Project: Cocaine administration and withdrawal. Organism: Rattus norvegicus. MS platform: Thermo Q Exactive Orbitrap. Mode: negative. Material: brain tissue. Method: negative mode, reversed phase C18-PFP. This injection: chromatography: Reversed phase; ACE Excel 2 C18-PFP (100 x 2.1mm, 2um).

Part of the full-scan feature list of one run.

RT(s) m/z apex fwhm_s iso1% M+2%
261 884.2 5.8e3 2 - -
261 745.0 2.8e4 3 22 -
261 227.2 1.0e4 6 - -
261 360.2 6.3e3 4 - -
262 745.4 1.7e4 3 - -
262 351.3 8.2e3 3 39 -
262 252.1 1.1e4 4 - -
262 226.2 7.8e3 2 - -
262 342.1 6.5e3 4 - -
263 410.3 1.3e4 4 - -
263 250.3 6.3e3 4 - -
263 229.1 2.1e4 2 9 -
263 206.2 8.1e3 2 - -
263 391.1 8.4e3 2 - -
264 390.7 1.8e4 2 37 -
264 413.2 1.3e4 2 - -
264 637.3 6.9e3 1 56 -
265 331.2 2.4e4 2 26 -
265 346.1 6.9e3 2 - -
265 330.3 5.8e3 3 - -
265 297.3 1.5e4 2 23 -
265 350.2 6.4e3 3 - -
265 459.3 6.1e3 2 - -
266 955.4 1.6e4 3 16 -
266 581.3 6.6e3 4 - -
267 187.1 1.9e4 2 - -
267 188.2 1.5e4 2 - -
267 970.7 1.0e4 3 57 -
267 493.3 2.1e4 2 - -
267 235.2 1.6e4 2 - -
267 304.1 1.3e4 2 26 -
267 466.3 1.0e4 3 - -
267 154.2 7.7e3 4 - -
267 598.7 7.4e3 2 - -
268 809.0 7.9e3 4 31 -
268 239.1 7.7e3 3 - -
268 304.3 6.3e3 3 - -
268 549.7 5.7e3 3 - -
268 559.0 5.5e3 2 - -
268 355.2 2.7e4 2 - -
